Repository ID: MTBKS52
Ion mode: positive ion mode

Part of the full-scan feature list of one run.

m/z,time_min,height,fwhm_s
536.172,16.81,1.7e2,5
250.183,16.97,2.5e2,5
360.333,16.97,8.1e1,6
303.310,16.98,8.3e1,4
675.680,16.99,4.3e3,4
339.333,16.99,2.3e3,3
338.779,16.99,1.5e3,4
338.878,16.99,1.5e3,3
321.317,16.99,6.5e2,5
406.332,16.99,5.0e2,4
338.621,16.99,5.0e2,4
697.669,16.99,9.8e1,4
376.328,16.99,6.9e1,5
649.666,17.00,5.5e1,5
312.329,17.01,3.2e2,4
228.198,17.01,2.3e2,6
266.176,17.01,2.2e2,5
284.189,17.01,7.4e1,4
193.162,17.01,5.2e1,4
313.337,17.01,9.3e1,3
250.179,17.02,3.3e2,4
413.273,17.05,5.5e1,3
685.440,17.12,9.6e1,8
686.455,17.12,5.4e1,7
684.209,17.17,1.6e2,7
698.224,17.18,1.4e2,7
338.349,17.29,1.5e2,4
338.349,17.50,8.7e1,6
338.342,17.56,6.9e1,4
102.129,17.57,6.1e1,35
781.192,17.60,9.5e1,5
467.106,17.61,3.8e2,3
469.105,17.61,1.1e2,3
265.969,17.61,6.2e1,5
338.345,17.62,5.5e1,5
430.920,17.65,9.4e1,11
226.957,17.66,1.4e2,11
338.350,17.71,6.1e1,3
144.982,17.79,4.4e2,15
103.958,17.79,1.7e2,9
486.824,17.80,1.8e2,4
490.819,17.81,8.1e2,3
139.985,17.81,7.3e2,3
453.788,17.81,6.4e2,2
494.815,17.81,4.9e2,2
449.795,17.81,4.3e2,2
486.831,17.81,2.4e2,3
489.825,17.81,5.3e1,3
149.956,17.82,3.0e2,2
151.955,17.82,2.1e2,2
102.509,17.82,7.0e1,2
412.802,17.82,6.3e1,3
182.976,17.83,3.6e2,6
304.894,17.83,8.1e1,3
303.888,17.83,1.9e2,5
271.899,17.83,6.9e1,4
242.891,17.84,7.9e1,6
243.888,17.84,5.5e1,6
420.790,17.87,5.4e1,4
241.887,17.88,3.8e2,6
239.891,17.88,6.3e1,5
172.961,17.88,1.5e2,3
131.933,17.88,1.1e2,3
282.914,17.88,8.2e1,7
174.959,17.88,5.9e1,3
128.954,17.91,1.9e2,20
158.962,17.93,4.8e2,20
169.983,17.93,6.6e1,14
156.974,17.93,6.0e1,14
182.985,17.94,2.7e2,7
303.889,17.94,1.1e2,8
147.970,17.94,7.6e1,16
453.789,17.94,7.5e1,3
110.019,17.94,2.2e2,17
111.983,17.95,1.1e2,9
408.794,17.95,9.5e1,14
169.979,17.95,5.8e1,5
154.992,17.96,2.2e2,18
171.997,17.96,6.7e1,15
130.968,17.97,2.6e2,20
139.967,17.98,8.6e1,20
363.800,17.98,7.8e1,3
258.889,17.99,2.0e2,22
304.897,17.99,5.3e1,9
363.796,18.00,8.3e1,11
111.979,18.01,1.2e2,7
246.867,18.02,1.5e2,8
182.987,18.03,2.2e2,12
113.963,18.04,5.9e2,29
287.893,18.04,1.7e2,13
114.970,18.04,6.8e1,26
259.888,18.04,5.6e1,5
141.957,18.05,6.9e2,51
246.866,18.05,1.7e2,15
142.965,18.05,8.1e1,22
408.789,18.16,6.1e1,3
158.964,18.29,1.6e2,29
139.968,18.32,5.5e1,6
186.957,18.41,5.3e1,4
